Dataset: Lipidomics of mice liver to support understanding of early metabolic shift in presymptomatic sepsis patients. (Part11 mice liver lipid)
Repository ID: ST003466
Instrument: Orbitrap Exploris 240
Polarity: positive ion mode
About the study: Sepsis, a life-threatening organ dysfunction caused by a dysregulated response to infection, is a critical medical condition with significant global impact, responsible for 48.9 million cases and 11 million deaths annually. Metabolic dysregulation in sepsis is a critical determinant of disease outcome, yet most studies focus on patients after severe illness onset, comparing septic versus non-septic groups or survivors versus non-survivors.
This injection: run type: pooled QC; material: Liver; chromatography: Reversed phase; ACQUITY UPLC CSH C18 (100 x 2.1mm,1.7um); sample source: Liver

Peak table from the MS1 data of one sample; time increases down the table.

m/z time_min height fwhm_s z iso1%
287.327 13.60 2.1e6 3 - -
286.577 13.60 2.0e6 5 - -
281.051 13.60 1.7e6 5 - -
1187.352 13.61 5.1e6 4 - -
1148.109 13.61 5.0e6 3 - -
1148.540 13.61 4.9e6 3 - -
268.978 13.61 4.4e6 5 - -
1131.306 13.61 3.8e6 3 1 78
429.089 13.61 3.8e6 4 - -
371.101 13.61 2.9e6 4 - -
286.837 13.61 2.5e6 3 - -
445.120 13.61 2.5e6 4 - -
1205.295 13.61 2.5e6 3 1 40
287.086 13.61 2.4e6 4 - -
287.336 13.61 2.3e6 4 - -
308.025 13.61 1.5e6 6 - -
1216.403 13.61 1.5e6 5 - -
301.059 13.61 1.4e6 4 - -
809.650 13.62 5.2e6 4 1 63
225.043 13.62 3.0e6 4 - -
1162.346 13.62 1.8e6 3 - -
341.018 13.62 1.4e6 5 - -
1250.283 13.63 4.5e6 15 - -
1160.342 13.63 2.5e6 4 - -
980.332 13.64 3.3e6 3 - -
817.194 13.64 2.9e6 3 1 55
982.331 13.64 2.7e6 3 - -
1297.343 13.64 2.6e6 9 1 106
954.302 13.64 2.3e6 3 - -
1025.361 13.64 1.0e6 3 - -
814.284 13.65 5.0e6 3 1 76
1162.280 13.65 4.2e6 10 1 108
607.470 13.65 2.3e6 3 1 46
1118.224 13.65 2.2e6 8 1 103
586.541 13.65 2.0e6 3 - -
1141.201 13.65 1.7e6 4 1 59
1296.343 13.65 1.7e6 10 - -
551.503 13.65 1.6e6 3 - -
1157.181 13.65 1.5e6 3 - -
1000.288 13.65 1.3e6 6 - -
